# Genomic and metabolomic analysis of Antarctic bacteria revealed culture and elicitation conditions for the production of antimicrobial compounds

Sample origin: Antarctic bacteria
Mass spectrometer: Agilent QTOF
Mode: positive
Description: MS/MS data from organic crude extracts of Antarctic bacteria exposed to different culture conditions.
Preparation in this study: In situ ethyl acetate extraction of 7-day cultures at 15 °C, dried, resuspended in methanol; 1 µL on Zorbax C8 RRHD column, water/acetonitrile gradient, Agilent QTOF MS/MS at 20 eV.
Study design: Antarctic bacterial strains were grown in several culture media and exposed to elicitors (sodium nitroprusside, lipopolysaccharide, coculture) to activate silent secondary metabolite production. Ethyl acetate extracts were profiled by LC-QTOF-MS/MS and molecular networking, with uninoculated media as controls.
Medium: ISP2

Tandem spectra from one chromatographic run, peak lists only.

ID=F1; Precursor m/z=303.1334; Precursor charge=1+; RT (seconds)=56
77.023 <95>
115.030 <999>
116.033 <189>
140.020 <370>
141.026 <184>
154.035 <155>
167.031 <218>
181.038 <110>
195.049 <101>
205.034 <158>

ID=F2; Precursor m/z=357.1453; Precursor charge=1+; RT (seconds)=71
50.998 <303>
69.039 <352>
77.029 <999>
79.040 <327>
91.038 <331>
95.939 <423>
113.022 <538>
115.039 <668>
130.049 <321>
157.053 <358>

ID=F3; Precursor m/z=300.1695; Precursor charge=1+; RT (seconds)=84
51.017 <133>
77.030 <999>
102.034 <43>
103.042 <199>
105.058 <87>
115.039 <96>
116.037 <50>
128.035 <100>
130.050 <597>
131.052 <94>

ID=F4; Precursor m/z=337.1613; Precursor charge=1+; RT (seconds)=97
55.914 <585>
56.027 <984>
65.010 <655>
67.986 <632>
79.022 <577>
80.014 <602>
133.017 <999>
157.006 <701>
158.009 <853>
166.995 <602>

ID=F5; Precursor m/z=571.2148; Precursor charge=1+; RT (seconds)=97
77.007 <605>
96.046 <999>
102.952 <511>
104.014 <506>
138.997 <421>
146.014 <440>
169.005 <582>
206.012 <473>
294.788 <546>
520.945 <493>

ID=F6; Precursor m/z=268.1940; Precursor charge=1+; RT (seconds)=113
77.030 <510>
80.040 <257>
91.043 <593>
107.049 <392>
117.042 <273>
118.051 <363>
128.047 <321>
166.046 <270>
167.054 <999>
168.061 <820>

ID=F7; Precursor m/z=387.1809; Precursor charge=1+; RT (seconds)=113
51.019 <36>
53.033 <28>
65.032 <43>
77.030 <536>
78.033 <31>
79.045 <705>
91.045 <52>
103.043 <249>
105.058 <999>
106.062 <84>

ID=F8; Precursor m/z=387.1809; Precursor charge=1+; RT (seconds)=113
65.030 <54>
77.030 <530>
78.034 <78>
79.044 <520>
80.047 <54>
91.043 <156>
103.042 <254>
104.045 <57>
105.057 <999>
168.065 <32>

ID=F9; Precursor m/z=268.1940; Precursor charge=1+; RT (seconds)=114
77.029 <776>
80.039 <298>
91.042 <640>
117.044 <376>
118.051 <999>
128.048 <370>
154.041 <310>
166.045 <306>
167.053 <799>
168.059 <565>

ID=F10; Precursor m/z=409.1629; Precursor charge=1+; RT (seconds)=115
59.041 <27>
79.045 <128>
91.043 <200>
117.041 <247>
122.972 <143>
134.971 <110>
153.020 <240>
167.039 <999>
170.966 <231>
229.029 <133>

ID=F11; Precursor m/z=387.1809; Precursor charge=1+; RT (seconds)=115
51.016 <44>
77.029 <446>
78.031 <55>
79.045 <343>
80.049 <58>
91.043 <128>
103.043 <208>
104.045 <39>
105.058 <999>
106.061 <156>

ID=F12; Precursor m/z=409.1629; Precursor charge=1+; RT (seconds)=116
59.040 <326>
93.058 <201>
100.016 <230>
122.046 <213>
138.974 <253>
148.985 <168>
152.978 <218>
154.041 <317>
167.001 <183>
167.039 <999>

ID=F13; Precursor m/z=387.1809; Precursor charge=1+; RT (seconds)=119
51.017 <67>
65.031 <45>
77.030 <330>
79.046 <510>
80.049 <39>
88.011 <142>
91.043 <87>
103.043 <149>
105.059 <999>
106.061 <85>

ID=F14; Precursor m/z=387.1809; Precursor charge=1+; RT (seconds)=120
51.017 <61>
65.031 <64>
77.030 <482>
78.033 <63>
79.045 <594>
88.012 <65>
91.044 <76>
103.043 <236>
105.058 <999>
106.061 <83>

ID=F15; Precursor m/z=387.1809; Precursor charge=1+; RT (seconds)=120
51.016 <30>
65.030 <33>
77.030 <504>
79.045 <437>
80.047 <61>
88.010 <42>
91.044 <78>
103.043 <256>
105.058 <999>
106.060 <89>

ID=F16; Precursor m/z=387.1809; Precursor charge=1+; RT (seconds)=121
51.016 <71>
65.032 <43>
77.030 <620>
78.031 <51>
79.046 <409>
80.048 <65>
91.043 <66>
103.043 <353>
105.058 <999>
106.060 <76>

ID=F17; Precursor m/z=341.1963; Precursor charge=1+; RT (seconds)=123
53.032 <100>
55.012 <187>
55.048 <999>
65.029 <98>
67.047 <664>
69.062 <128>
79.045 <200>
81.023 <84>
81.061 <391>
95.073 <93>

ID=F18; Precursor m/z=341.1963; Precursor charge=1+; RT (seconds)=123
55.013 <103>
55.048 <999>
57.064 <156>
67.047 <510>
69.063 <313>
77.029 <253>
79.046 <164>
81.061 <300>
91.044 <116>
93.058 <124>

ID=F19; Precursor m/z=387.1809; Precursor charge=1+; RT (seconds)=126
53.032 <37>
77.030 <453>
78.036 <34>
79.045 <500>
80.047 <40>
91.043 <82>
103.041 <183>
104.047 <37>
105.058 <999>
106.062 <72>

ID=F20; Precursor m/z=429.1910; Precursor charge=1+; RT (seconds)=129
51.022 <47>
69.033 <45>
77.038 <410>
78.040 <56>
79.054 <230>
91.053 <83>
103.054 <160>
105.070 <999>
106.073 <129>
122.057 <37>

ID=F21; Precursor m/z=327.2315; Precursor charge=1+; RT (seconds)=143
55.032 <396>
67.025 <501>
77.006 <567>
79.021 <999>
81.036 <258>
91.015 <859>
105.026 <327>
115.005 <267>
128.007 <432>
129.015 <336>

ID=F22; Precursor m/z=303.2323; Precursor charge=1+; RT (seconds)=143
55.032 <337>
65.012 <141>
67.025 <172>
77.007 <397>
79.022 <316>
81.036 <312>
91.017 <999>
104.018 <104>
105.026 <240>
128.008 <130>

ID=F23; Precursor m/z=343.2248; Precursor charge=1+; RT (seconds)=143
55.031 <507>
67.026 <999>
70.038 <192>
77.007 <617>
79.021 <547>
81.036 <250>
91.016 <689>
92.020 <207>
93.031 <251>
105.026 <418>

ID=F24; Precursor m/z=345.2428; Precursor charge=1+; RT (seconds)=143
55.032 <316>
56.035 <260>
59.024 <280>
65.011 <292>
67.027 <710>
77.007 <999>
79.021 <868>
81.037 <267>
91.017 <872>
105.026 <421>

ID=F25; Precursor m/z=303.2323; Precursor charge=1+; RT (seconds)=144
55.031 <616>
65.011 <414>
67.026 <294>
77.006 <999>
79.021 <661>
81.035 <199>
91.016 <889>
103.011 <234>
105.026 <433>
115.005 <203>

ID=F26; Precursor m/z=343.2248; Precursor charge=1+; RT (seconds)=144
55.032 <394>
57.008 <442>
67.025 <996>
69.002 <495>
81.033 <277>
91.015 <434>
92.020 <264>
93.030 <471>
105.026 <999>
312.987 <360>

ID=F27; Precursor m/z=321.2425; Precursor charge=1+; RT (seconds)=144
55.031 <999>
65.012 <175>
67.026 <375>
77.007 <355>
79.021 <407>
81.037 <327>
91.016 <619>
93.031 <183>
95.045 <187>
105.027 <270>

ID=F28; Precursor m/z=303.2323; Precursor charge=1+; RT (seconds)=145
55.031 <276>
65.011 <187>
67.026 <150>
77.006 <616>
79.021 <214>
81.035 <234>
91.016 <999>
92.021 <117>
105.023 <179>
119.036 <157>

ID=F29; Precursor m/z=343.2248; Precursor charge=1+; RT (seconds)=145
57.044 <487>
65.009 <245>
70.033 <267>
77.003 <725>
80.016 <224>
81.035 <999>
103.011 <475>
115.004 <255>
142.001 <373>
158.014 <257>

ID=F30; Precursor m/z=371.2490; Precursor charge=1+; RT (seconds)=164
157.088 <147>
158.094 <73>
182.095 <103>
184.112 <105>
185.115 <46>
325.168 <86>
326.173 <40>
339.186 <999>
340.190 <339>
341.194 <40>

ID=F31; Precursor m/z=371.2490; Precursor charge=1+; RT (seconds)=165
157.086 <126>
158.094 <51>
167.075 <39>
182.095 <95>
184.111 <191>
185.115 <37>
198.127 <54>
325.171 <65>
339.187 <999>
340.190 <303>

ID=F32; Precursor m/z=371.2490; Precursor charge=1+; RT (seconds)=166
156.078 <51>
157.087 <224>
158.095 <60>
182.097 <169>
184.111 <173>
198.130 <41>
325.167 <99>
339.186 <999>
340.189 <312>
341.190 <64>

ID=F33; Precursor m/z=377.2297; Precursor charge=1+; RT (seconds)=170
57.070 <999>
58.072 <152>
81.071 <48>
117.060 <92>
119.061 <60>
131.029 <105>
180.081 <69>
181.091 <125>
220.116 <86>
252.105 <47>

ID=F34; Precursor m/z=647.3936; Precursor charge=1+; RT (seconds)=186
55.018 <380>
91.054 <520>
105.069 <999>
114.051 <347>
121.065 <392>
148.117 <515>
225.105 <221>
285.013 <665>
356.210 <396>
383.198 <253>

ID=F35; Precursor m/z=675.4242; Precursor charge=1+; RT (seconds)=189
70.033 <173>
71.061 <138>
81.030 <301>
107.083 <609>
119.088 <342>
123.060 <141>
158.096 <157>
159.099 <180>
174.127 <999>
505.193 <171>

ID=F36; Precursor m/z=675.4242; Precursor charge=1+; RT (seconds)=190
55.019 <491>
68.057 <911>
69.030 <864>
81.032 <491>
83.045 <478>
98.032 <487>
112.044 <718>
132.044 <471>
157.056 <602>
174.128 <999>

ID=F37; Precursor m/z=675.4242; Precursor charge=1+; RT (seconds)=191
71.087 <475>
85.025 <394>
93.059 <444>
93.071 <295>
105.066 <342>
132.080 <448>
174.125 <999>
183.101 <391>
301.165 <381>
338.357 <207>

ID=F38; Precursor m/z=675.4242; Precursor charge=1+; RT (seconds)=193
65.038 <331>
77.039 <531>
89.062 <254>
93.068 <362>
118.063 <79>
121.062 <999>
294.151 <290>
321.213 <29>
494.490 <208>
675.428 <245>
